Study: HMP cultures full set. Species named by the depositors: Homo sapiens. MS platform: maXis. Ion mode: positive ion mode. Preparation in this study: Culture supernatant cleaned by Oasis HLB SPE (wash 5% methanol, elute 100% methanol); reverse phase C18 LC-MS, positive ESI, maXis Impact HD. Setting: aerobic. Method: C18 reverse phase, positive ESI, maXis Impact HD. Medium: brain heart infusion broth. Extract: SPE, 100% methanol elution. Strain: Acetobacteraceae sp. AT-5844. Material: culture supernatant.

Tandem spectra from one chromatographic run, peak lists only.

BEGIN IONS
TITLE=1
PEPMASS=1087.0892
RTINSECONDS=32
166.0864 10
229.9225 6
247.9324 4
321.9274 4
677.9786 4
789.9911 4
922.0099 100
923.0134 16
END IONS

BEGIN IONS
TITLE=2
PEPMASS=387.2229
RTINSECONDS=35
86.0949 4
147.0755 5
173.0915 13
173.1287 22
183.1470 4
187.1072 100
188.1111 8
201.1247 6
215.1396 5
231.0980 5
END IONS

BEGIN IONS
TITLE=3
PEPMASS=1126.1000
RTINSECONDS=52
118.0642 4
146.0604 16
159.0907 6
188.0706 100
189.0737 10
205.0977 96
206.0992 11
789.9878 4
922.0085 42
923.0082 9
END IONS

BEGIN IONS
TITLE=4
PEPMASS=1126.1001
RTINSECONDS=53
144.0800 4
146.0595 16
159.0908 4
188.0700 89
189.0735 9
205.0969 100
206.1009 12
677.9775 4
922.0092 39
923.0140 7
END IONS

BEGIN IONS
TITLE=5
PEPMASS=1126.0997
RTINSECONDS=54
144.0803 5
146.0600 14
188.0704 69
189.0717 6
205.0974 100
206.1008 10
922.0088 32
923.0167 6
END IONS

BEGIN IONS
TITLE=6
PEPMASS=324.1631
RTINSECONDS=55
164.0940 16
178.0882 13
183.1490 26
210.0893 100
213.0867 14
229.1530 24
269.1582 26
272.1352 69
292.1629 57
301.1587 30
END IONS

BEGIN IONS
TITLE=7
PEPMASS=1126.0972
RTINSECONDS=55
118.0657 4
146.0583 18
188.0694 88
189.0691 6
205.0963 100
206.0979 7
677.9772 4
789.9821 6
922.0078 44
923.0233 9
END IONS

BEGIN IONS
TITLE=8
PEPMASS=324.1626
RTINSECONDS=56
164.0910 28
183.1512 30
201.0853 19
210.0881 95
213.0866 21
229.1537 28
269.1619 34
272.1358 100
273.1352 20
292.1633 52
END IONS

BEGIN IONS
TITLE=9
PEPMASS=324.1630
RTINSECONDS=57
112.0861 16
164.0925 33
183.1506 16
210.0883 100
213.0884 17
229.1529 44
269.1586 18
272.1357 76
292.1632 52
301.1576 17
END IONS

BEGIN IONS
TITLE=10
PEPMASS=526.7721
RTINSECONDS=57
110.0710 52
129.1020 16
178.1350 24
187.1078 21
203.1018 100
223.1551 26
244.1299 23
411.7310 28
424.7186 17
526.7719 80
END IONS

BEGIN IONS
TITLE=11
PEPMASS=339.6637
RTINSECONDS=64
86.0596 33
116.0679 5
120.0797 100
121.0822 11
143.0801 6
175.1184 13
177.1015 76
178.1056 14
205.0958 6
238.1206 17
END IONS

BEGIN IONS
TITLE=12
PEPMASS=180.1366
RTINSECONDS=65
84.0802 100
86.0937 52
111.0896 13
122.9882 12
129.1018 25
130.0892 10
135.0680 10
139.9700 11
168.0633 19
171.0411 9
END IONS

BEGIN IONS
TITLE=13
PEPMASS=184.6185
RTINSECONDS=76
86.0958 30
93.0448 6
97.0767 4
110.0707 100
111.0756 5
132.1017 15
138.0630 8
142.9601 4
166.0638 7
178.1326 7
END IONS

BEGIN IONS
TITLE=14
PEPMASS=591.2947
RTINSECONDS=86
110.0724 24
178.1325 15
223.1551 25
251.1476 12
332.1494 33
333.1504 10
424.7113 10
474.2502 16
517.7686 14
591.2917 100
END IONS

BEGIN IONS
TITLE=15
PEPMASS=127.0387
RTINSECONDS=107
80.0533 8
81.0350 8
82.0614 10
83.0463 10
84.9601 31
97.0204 12
97.9927 11
109.0288 28
116.0293 14
127.0405 100
END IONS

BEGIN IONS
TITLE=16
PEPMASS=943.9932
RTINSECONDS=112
206.0031 7
217.0990 9
339.0952 7
365.0646 7
453.0027 12
481.1679 8
494.5615 8
783.0132 9
921.6703 8
943.9871 100
END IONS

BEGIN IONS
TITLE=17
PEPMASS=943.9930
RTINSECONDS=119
85.0283 7
129.1028 7
356.9730 11
405.1635 6
457.2290 7
516.6274 9
536.2958 8
696.8047 7
941.3775 7
943.9914 100
END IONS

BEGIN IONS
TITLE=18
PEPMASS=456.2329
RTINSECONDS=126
143.1194 33
144.1215 24
155.0849 39
171.0733 27
203.1034 21
229.1564 30
245.1153 47
371.1821 100
372.1907 22
454.1905 25
END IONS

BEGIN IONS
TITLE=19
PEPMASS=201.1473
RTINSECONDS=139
84.0782 4
86.0958 100
98.0613 5
112.0882 16
132.0996 12
156.1028 6
157.1136 4
175.1208 16
182.0831 5
185.1062 13
END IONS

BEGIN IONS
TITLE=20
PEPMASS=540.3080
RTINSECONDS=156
86.0960 15
155.1161 8
183.1131 8
183.1487 10
200.1390 66
215.1389 100
216.1430 10
228.1349 19
308.1972 8
417.7375 10
END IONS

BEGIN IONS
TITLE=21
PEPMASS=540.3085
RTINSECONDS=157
86.0958 24
141.1014 10
155.1168 15
183.1495 14
200.1389 81
201.1418 10
211.1431 11
215.1386 100
216.1410 11
228.1338 20
END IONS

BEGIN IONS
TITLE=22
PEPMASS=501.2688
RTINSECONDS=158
127.0856 21
136.0753 75
155.0802 25
169.1327 22
215.1391 100
229.1542 26
230.1130 43
272.1586 41
292.1279 16
421.1726 21
END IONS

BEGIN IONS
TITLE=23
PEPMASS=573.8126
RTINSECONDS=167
120.0809 6
171.1483 19
199.1453 15
426.2203 5
426.7198 5
474.7441 100
475.2452 58
475.7479 18
476.2490 6
508.2448 6
END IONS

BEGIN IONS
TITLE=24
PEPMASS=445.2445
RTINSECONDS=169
120.0816 16
136.0746 100
155.0814 25
229.1564 95
235.1452 59
236.1446 17
312.1972 15
383.2275 30
399.2044 30
400.2130 25
END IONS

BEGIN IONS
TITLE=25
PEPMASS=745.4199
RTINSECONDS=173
86.0978 23
155.0835 30
169.1341 78
229.1546 100
279.1425 19
338.1345 58
437.2035 73
522.2801 21
526.8132 34
550.2948 36
END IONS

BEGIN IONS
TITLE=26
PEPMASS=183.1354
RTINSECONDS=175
75.0238 10
130.0684 15
130.9661 12
138.0569 10
141.9587 54
153.1137 10
155.1211 21
158.0566 21
172.0815 16
183.1361 100
END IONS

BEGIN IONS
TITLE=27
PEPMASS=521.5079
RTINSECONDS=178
119.0496 16
229.1547 45
229.9222 20
247.9305 17
253.1776 19
395.4851 24
442.4839 71
451.4900 54
498.4934 100
498.9967 29
END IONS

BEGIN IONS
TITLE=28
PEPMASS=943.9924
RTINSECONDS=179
229.1505 12
235.1268 12
256.8773 12
357.8734 14
399.0483 12
414.5061 11
530.6557 11
708.5181 12
798.4278 11
943.9909 100
END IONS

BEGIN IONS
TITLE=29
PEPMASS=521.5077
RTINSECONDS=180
364.9535 16
380.9107 14
395.4882 54
442.4844 17
451.4707 22
456.1721 16
489.9781 17
498.4927 100
507.5096 40
519.2510 22
END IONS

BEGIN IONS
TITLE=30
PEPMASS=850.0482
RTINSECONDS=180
211.1371 12
246.9346 17
248.9177 11
319.9260 13
583.9710 10
655.9733 11
675.9844 9
808.0029 100
809.0223 9
850.0448 9
END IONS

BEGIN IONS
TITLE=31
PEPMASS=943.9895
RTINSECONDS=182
84.0334 9
231.1237 12
355.9077 11
376.8806 11
439.1118 10
444.4829 9
487.2286 9
797.2905 10
851.6696 10
943.9863 100
END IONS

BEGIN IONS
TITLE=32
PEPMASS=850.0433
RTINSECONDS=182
84.0748 10
210.9639 9
227.9252 12
299.9287 10
391.9343 9
411.9483 14
543.9838 9
675.9849 18
807.9999 100
809.0118 30
END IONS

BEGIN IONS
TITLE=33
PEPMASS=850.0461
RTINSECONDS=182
217.1796 10
227.9289 10
245.9377 10
247.9255 8
299.9223 12
564.9623 11
675.9696 12
807.9966 100
809.0021 22
850.0449 8
END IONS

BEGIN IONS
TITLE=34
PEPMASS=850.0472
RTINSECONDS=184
226.0511 13
227.9293 24
228.9090 18
270.0313 12
345.1770 14
607.7725 12
699.8337 12
807.9998 100
809.0148 46
850.0511 32
END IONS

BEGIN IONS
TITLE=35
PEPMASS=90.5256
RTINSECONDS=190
79.5197 7
87.0026 100
END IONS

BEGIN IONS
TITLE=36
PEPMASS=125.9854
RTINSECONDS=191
83.0475 8
84.9597 100
103.0110 9
108.0439 21
108.0717 8
111.9951 8
END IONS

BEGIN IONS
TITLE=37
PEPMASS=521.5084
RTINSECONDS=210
187.0830 17
214.1256 16
225.0713 19
394.8069 17
442.4876 51
451.5016 17
451.9904 21
489.4901 27
498.4927 100
498.9863 26
END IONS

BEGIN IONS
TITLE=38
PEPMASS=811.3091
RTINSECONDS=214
308.0535 3
355.0569 4
425.1339 100
426.1399 19
427.1411 15
809.1761 4
END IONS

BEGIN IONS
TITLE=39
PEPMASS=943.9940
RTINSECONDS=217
256.8353 10
266.1606 12
351.8284 10
396.0511 11
547.8279 12
619.0327 14
712.6731 13
735.3201 11
875.9318 10
943.9896 100
END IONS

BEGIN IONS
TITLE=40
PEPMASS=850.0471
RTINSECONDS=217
82.9444 13
153.9857 16
227.9237 23
245.9348 15
319.9267 13
409.1646 13
583.9646 15
675.9821 27
808.0021 100
809.0061 27
END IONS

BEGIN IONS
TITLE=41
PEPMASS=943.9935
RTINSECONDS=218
195.0303 8
260.0443 9
299.1057 7
382.8137 8
509.7789 9
519.7323 7
576.4114 9
656.8311 7
929.1259 10
943.9880 100
END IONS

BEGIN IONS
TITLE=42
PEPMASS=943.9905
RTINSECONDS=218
211.0238 18
288.9221 12
367.9574 12
421.9433 11
461.5358 19
639.8622 20
793.1077 14
861.1792 15
896.2118 16
943.9965 100
END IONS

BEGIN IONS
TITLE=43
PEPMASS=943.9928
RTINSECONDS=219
204.9520 10
267.0503 15
267.1501 9
305.1255 11
430.7402 13
640.5604 9
660.4053 10
695.1250 13
896.8984 11
943.9871 100
END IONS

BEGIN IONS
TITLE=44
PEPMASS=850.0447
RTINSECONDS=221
184.0040 12
192.9793 14
215.9694 16
227.9202 18
235.1080 11
303.0751 11
514.7971 12
808.0082 100
808.9991 21
850.0450 12
END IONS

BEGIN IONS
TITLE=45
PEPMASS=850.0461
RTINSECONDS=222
245.9410 8
269.9444 8
319.9371 19
523.9515 8
535.6775 7
543.9559 13
676.0096 7
807.9974 100
808.9963 16
850.0356 15
END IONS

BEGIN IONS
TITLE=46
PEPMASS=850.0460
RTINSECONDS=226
223.9341 7
245.9430 8
247.1211 7
273.0315 12
543.9571 9
675.9817 16
695.9913 12
808.0025 100
809.0067 24
850.0464 9
END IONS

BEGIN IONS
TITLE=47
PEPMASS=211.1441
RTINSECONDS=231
86.0983 8
98.0599 12
99.0628 5
121.0669 5
122.0742 4
124.0977 4
125.9884 4
127.0851 4
155.1459 7
211.1454 100
END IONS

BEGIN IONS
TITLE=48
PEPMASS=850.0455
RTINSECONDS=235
230.9201 10
236.9467 12
245.9345 12
408.8621 10
563.9542 14
605.0930 11
675.9770 15
808.0004 100
808.0863 15
809.0005 16
END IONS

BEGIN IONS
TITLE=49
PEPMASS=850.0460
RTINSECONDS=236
189.9455 8
212.9161 18
245.9389 12
248.9188 11
301.9675 8
440.8907 11
675.9749 10
785.0441 11
807.9993 100
809.0108 14
END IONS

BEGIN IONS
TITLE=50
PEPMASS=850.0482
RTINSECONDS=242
164.9592 7
227.9211 17
313.9805 9
404.9862 9
478.3443 10
531.9311 8
533.1918 8
563.9646 8
808.0042 100
809.0112 20
END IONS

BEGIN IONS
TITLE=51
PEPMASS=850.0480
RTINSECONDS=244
243.9442 8
319.9366 9
337.9561 8
456.9461 11
462.5304 11
563.9620 13
807.9357 11
807.9982 100
809.0219 14
850.0419 10
END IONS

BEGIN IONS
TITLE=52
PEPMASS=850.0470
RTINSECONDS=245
219.8600 7
248.9124 12
387.9951 8
543.9607 10
675.9792 17
694.0012 9
808.0016 100
808.9980 11
809.0569 9
850.0440 11
END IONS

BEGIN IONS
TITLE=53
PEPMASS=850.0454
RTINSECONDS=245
243.9379 14
245.9328 13
356.3792 16
451.9537 12
543.9764 10
563.9750 13
675.9891 14
808.0016 100
809.0046 25
850.0439 14
END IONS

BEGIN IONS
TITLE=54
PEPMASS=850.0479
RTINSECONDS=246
227.9232 16
242.1605 8
257.9903 8
265.0003 8
339.9448 8
675.9796 11
706.9067 8
807.9963 100
808.9953 14
850.0573 13
END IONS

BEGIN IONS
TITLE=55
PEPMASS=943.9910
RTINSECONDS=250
212.1496 7
326.7686 7
378.2397 7
489.0030 8
540.6168 7
573.1885 7
629.1012 7
719.2900 7
764.9317 7
943.9891 100
END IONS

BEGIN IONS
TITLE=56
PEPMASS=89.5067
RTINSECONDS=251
77.9966 16
79.0181 17
82.9967 22
86.0114 13
87.0042 100
END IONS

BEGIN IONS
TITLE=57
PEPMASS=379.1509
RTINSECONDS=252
84.9585 3
197.0624 4
199.1032 3
254.1127 4
267.1043 4
317.1028 3
331.1222 10
335.0642 4
356.0966 4
379.1539 100
END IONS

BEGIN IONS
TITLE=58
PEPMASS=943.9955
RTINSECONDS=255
245.0695 15
434.6693 13
550.9830 11
585.0270 13
624.6918 11
735.7418 12
853.3389 13
905.6190 13
911.4881 15
943.9929 100
END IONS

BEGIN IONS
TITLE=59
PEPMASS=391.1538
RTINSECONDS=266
84.9594 10
149.0230 9
194.8557 9
225.0478 13
268.1510 10
273.0961 9
294.9611 9
343.0536 11
385.4085 13
391.1523 100
END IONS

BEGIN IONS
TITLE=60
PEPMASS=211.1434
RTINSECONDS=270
86.0964 19
98.0583 3
153.0613 9
154.0820 11
155.1506 5
160.0943 3
168.9452 3
183.1564 4
193.0733 4
211.1460 100
END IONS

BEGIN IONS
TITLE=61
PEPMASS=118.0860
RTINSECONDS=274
76.9321 6
118.0859 100
END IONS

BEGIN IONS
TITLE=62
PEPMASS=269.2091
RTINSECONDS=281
74.9312 6
97.9927 7
112.0787 5
161.9888 6
167.0362 11
202.0705 7
226.0482 8
226.2510 5
240.1280 6
269.2062 100
END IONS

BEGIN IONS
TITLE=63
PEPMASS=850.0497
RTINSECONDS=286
245.9371 15
337.9427 18
416.8806 11
564.0153 12
655.9653 14
675.9855 31
807.9943 100
808.0588 13
809.0126 41
810.0134 12
END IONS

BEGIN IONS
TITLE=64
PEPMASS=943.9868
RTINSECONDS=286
81.0702 13
313.8415 9
325.1516 16
327.0490 9
418.4548 10
581.7777 10
753.4805 13
851.0010 13
922.0060 14
943.9985 100
END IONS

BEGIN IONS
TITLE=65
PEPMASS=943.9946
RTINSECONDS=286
216.9486 8
230.1104 6
277.9230 8
463.1236 6
632.6956 6
723.5115 6
782.7204 6
863.9713 7
933.9504 11
943.9946 100
END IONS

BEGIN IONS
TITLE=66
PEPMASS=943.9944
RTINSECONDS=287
268.8088 9
310.8463 9
379.1049 9
449.0050 12
674.9454 10
706.7845 11
731.4893 9
738.0272 11
802.5748 14
943.9959 100
END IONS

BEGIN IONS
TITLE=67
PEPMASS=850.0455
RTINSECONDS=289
100.0496 7
216.9615 6
270.8981 6
274.9769 9
406.9015 7
471.9843 7
807.9409 17
808.0020 100
809.0108 21
850.0470 18
END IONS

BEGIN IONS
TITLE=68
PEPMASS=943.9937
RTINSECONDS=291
158.9463 12
216.9808 13
266.0168 11
294.9094 12
379.9935 14
456.7303 21
538.4384 15
921.1085 18
941.9883 11
943.9910 100
END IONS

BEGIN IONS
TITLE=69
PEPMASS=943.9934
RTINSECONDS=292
372.7866 11
385.0092 9
392.4576 10
481.0508 8
513.9719 10
677.0864 11
744.0024 10
884.9435 12
893.0529 10
943.9875 100
END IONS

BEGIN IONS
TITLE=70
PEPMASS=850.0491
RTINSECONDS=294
92.0299 11
292.9192 12
299.9219 16
522.9928 11
543.9456 17
808.0060 100
808.0580 35
808.9868 38
809.0442 12
850.0421 27
END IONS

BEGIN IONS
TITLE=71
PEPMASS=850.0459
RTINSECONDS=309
160.9585 9
228.9034 10
451.9619 9
515.9390 9
675.9686 11
807.9995 100
808.9537 14
809.0037 20
830.6558 9
850.0439 12
END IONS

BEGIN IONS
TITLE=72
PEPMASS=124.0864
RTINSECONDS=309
84.9589 7
97.0587 7
99.9471 11
106.0233 7
106.0813 9
107.0736 5
107.9376 5
108.0459 6
113.9631 8
124.0882 100
END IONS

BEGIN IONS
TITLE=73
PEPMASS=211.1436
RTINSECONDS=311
84.9512 7
86.0938 20
98.0676 6
99.0603 7
115.9638 8
125.0387 7
156.0858 9
174.8767 9
183.1510 13
211.1403 100
END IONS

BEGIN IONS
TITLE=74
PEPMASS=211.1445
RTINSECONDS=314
86.0957 10
97.9911 5
98.0612 7
114.0861 5
127.0890 4
151.0379 5
155.0766 8
183.1545 5
183.1717 5
211.1457 100
END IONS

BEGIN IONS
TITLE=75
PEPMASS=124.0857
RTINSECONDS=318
90.0015 4
99.9466 9
106.0679 7
106.0817 10
115.9606 13
116.9450 7
124.0869 100
END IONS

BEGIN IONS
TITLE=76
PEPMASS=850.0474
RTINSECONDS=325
247.9181 16
271.8917 11
299.9221 10
427.8482 11
564.9995 15
603.7124 10
675.9852 13
808.0026 100
809.0195 12
850.0411 12
END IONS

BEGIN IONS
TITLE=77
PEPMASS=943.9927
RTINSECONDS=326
104.1128 13
128.9510 8
529.0010 9
659.5219 14
708.8248 12
776.7778 9
784.5138 10
806.3220 14
906.2478 9
943.9880 100
END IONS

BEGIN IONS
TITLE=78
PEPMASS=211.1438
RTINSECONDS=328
84.0431 6
86.1007 14
87.0993 6
98.0587 7
125.9936 6
138.1328 7
154.0718 15
166.1251 7
183.1477 19
211.1413 100
END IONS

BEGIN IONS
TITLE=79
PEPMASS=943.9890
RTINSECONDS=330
168.9038 13
210.0518 10
302.2253 11
429.3163 9
438.7598 9
445.4689 10
447.9868 18
628.0510 11
784.9882 14
943.9891 100
END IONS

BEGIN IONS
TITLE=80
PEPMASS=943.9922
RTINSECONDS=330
137.0961 8
189.9983 11
264.0838 8
317.0339 7
500.8835 7
520.9721 7
743.9741 8
747.0887 8
870.5133 10
943.9917 100
END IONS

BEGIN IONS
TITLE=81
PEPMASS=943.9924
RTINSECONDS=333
157.0091 14
267.0290 8
309.0231 10
428.8241 10
475.0435 9
645.8627 8
712.6616 8
731.6500 10
806.4749 10
943.9938 100
END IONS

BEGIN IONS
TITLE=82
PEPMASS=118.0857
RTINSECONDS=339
94.9528 13
97.9907 12
113.0194 13
118.0874 100
END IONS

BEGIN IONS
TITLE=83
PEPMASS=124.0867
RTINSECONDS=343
84.9628 11
124.0873 100
END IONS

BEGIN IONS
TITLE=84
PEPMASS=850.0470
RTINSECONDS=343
210.9259 13
245.9373 38
303.0128 11
319.9280 18
348.9782 23
454.9226 13
591.0273 12
675.9993 33
808.0018 100
809.0319 15
END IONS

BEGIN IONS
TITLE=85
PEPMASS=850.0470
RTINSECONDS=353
165.9288 8
175.9857 16
229.9216 8
236.9593 16
238.9667 7
245.9333 12
561.1210 10
676.0148 18
807.9957 100
809.0190 18
END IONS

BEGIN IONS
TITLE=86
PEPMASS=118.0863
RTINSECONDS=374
99.9488 12
118.0863 100
END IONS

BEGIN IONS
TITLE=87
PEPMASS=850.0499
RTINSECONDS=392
92.0313 11
168.0640 12
227.9269 14
232.9244 12
244.9297 15
655.9696 12
676.0200 12
695.9824 13
808.0018 100
809.0021 30
END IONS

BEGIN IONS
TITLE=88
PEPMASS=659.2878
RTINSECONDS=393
117.9352 7
141.0575 8
171.0316 10
197.1329 7
199.9537 8
262.9128 7
394.0921 8
455.2305 7
639.3376 7
659.2872 100
END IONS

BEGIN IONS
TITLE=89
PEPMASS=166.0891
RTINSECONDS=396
84.9594 27
109.0689 11
120.0788 100
121.0846 9
123.0993 10
124.0852 37
125.0679 16
125.9875 12
140.0312 10
166.0910 30
END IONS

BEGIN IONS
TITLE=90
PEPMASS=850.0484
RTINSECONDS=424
175.9926 16
245.9334 15
299.9336 12
357.9424 10
431.9503 12
675.9792 32
676.9937 13
808.0020 100
809.0123 32
850.0607 19
END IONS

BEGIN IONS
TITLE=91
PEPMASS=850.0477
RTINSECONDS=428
163.9493 9
227.9534 14
234.9957 9
248.9175 24
523.4092 15
635.9694 10
721.2013 10
807.9949 100
809.0079 41
850.0536 10
END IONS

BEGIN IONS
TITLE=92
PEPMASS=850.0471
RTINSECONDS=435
228.9099 12
320.9219 10
449.9449 11
451.9596 11
452.9366 11
584.9880 9
675.9771 26
807.9966 100
809.0024 21
850.0441 18
END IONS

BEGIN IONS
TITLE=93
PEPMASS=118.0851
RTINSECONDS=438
76.9329 14
78.0818 6
85.0376 7
92.0509 5
104.9433 21
118.0864 100
END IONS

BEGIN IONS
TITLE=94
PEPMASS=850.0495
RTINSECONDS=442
228.9123 15
254.9778 11
340.9283 13
542.9218 12
543.9665 14
563.9695 16
655.9548 11
675.9651 26
807.9944 100
850.0528 13
END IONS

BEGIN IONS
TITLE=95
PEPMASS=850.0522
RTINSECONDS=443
228.9090 16
236.9556 10
245.9417 12
246.9213 9
266.9243 10
299.9217 11
675.9809 16
808.0019 100
809.0221 12
850.0525 11
END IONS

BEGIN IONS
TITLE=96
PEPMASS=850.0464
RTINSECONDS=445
175.9884 13
299.9253 13
319.9271 16
451.9567 13
655.9765 17
675.9831 25
808.0038 100
808.0703 18
808.9955 17
850.0452 15
END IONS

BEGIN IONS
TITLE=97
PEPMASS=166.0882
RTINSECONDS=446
85.0409 8
103.0612 8
107.0601 11
120.0795 100
124.0873 20
125.0795 22
126.0714 16
148.0843 9
149.0653 17
166.0894 51
END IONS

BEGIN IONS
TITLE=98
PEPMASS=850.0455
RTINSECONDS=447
107.9753 9
213.9765 11
227.9203 14
245.9374 35
348.9418 11
566.8609 13
675.9988 15
808.0009 100
809.0025 34
848.0880 10
END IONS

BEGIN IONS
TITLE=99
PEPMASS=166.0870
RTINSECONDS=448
83.0637 9
103.0565 6
120.0790 100
121.0833 32
124.0861 31
125.0779 25
131.0527 9
147.0885 7
148.0763 5
166.0893 43
END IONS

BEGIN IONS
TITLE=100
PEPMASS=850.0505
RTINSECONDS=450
245.9403 10
248.9005 8
276.9775 8
299.9373 11
320.9047 8
523.9696 7
543.9395 8
675.9988 10
808.0058 100
809.0110 27
END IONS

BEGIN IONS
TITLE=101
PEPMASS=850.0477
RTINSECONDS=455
227.9257 10
278.8185 7
289.1551 8
299.9377 12
455.7100 9
563.9557 10
693.9966 8
808.0029 100
808.9936 19
850.0401 19
END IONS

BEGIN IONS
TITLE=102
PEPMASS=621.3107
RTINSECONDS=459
175.0154 25
223.0507 78
271.2029 23
279.1167 40
335.1771 45
509.1851 64
510.1885 33
565.2452 100
566.2467 32
621.3118 48
END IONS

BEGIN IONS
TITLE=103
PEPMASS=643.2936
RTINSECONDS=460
80.9445 5
137.0624 6
177.0225 4
243.8945 4
255.0783 4
302.0893 4
387.2490 7
641.0238 4
641.6001 7
643.2933 100
END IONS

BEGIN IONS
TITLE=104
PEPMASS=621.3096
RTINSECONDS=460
223.0521 27
271.2088 17
279.1148 25
335.1773 54
336.1795 21
509.1836 100
510.1851 22
565.2504 69
566.2510 14
621.3106 59
END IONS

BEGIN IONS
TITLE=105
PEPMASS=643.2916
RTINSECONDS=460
96.9178 8
169.0941 10
262.8325 8
311.2934 12
407.7198 8
431.9545 9
488.8129 8
550.5164 9
579.9438 7
643.2956 100
END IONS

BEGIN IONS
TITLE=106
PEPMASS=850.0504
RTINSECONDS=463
219.1134 10
227.9256 12
248.9150 13
319.9328 21
320.9182 18
675.9821 15
681.5800 19
703.5565 11
807.9969 100
809.0200 15
END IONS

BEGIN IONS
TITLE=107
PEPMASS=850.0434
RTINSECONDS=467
167.9423 6
245.9352 9
351.2980 6
359.9486 6
655.9681 13
675.9791 8
681.5828 9
808.0009 100
808.9958 17
850.0536 9
END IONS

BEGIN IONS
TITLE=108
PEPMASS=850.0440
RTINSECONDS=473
87.0528 6
175.9848 8
212.9207 8
224.9716 6
233.1272 7
248.9115 14
405.1461 6
675.9850 17
807.9996 100
809.0107 23
END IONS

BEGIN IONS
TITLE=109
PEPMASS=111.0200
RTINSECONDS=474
78.9993 44
83.9968 26
87.0070 9
88.0031 100
89.0061 14
93.0012 17
97.0093 82
98.0010 20
100.0123 19
106.0136 15
END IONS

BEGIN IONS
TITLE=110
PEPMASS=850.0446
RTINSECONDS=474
227.9254 7
246.9241 9
268.9199 8
543.9638 8
655.9783 10
675.9872 14
695.9905 10
808.0002 100
809.0062 20
850.0470 10
END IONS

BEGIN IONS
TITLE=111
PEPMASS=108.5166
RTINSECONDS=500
87.6732 100
END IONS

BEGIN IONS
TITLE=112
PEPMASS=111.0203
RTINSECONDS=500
78.9994 50
79.9949 13
83.9976 23
87.0028 11
88.0027 100
89.0018 26
97.0114 29
98.0038 20
106.0149 13
109.0218 24
END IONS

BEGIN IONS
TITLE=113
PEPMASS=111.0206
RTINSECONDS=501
79.0005 40
79.9961 23
83.9981 12
88.0053 48
89.0016 11
93.0455 11
97.0089 100
98.0018 22
100.0114 18
105.9936 9
END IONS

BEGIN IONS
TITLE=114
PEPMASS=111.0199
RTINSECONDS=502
78.9982 50
79.9976 17
88.0038 100
89.0063 9
97.0096 85
98.0042 17
100.0126 26
100.9947 11
106.0134 16
109.0145 7
END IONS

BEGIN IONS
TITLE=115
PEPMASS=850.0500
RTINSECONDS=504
212.9159 9
225.9334 12
227.9245 8
246.9166 9
543.9553 12
655.9650 7
675.9720 8
807.9975 100
808.9869 22
850.0573 10
END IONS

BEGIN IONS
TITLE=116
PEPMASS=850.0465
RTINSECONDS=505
165.9481 6
228.9099 6
236.9582 11
245.9345 9
246.9254 9
254.9770 6
675.9758 11
808.0027 100
809.0029 17
810.0117 6
END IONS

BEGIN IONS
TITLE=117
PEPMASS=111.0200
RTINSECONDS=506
78.9990 37
79.9975 14
83.0677 7
83.9967 9
88.0043 100
91.9846 7
97.0092 44
98.0008 48
100.0095 8
107.0200 7
END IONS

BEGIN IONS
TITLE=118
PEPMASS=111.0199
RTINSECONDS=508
78.9971 62
83.0609 7
88.0046 100
93.0023 7
97.0098 7
100.0151 16
106.9868 11
111.0193 11
END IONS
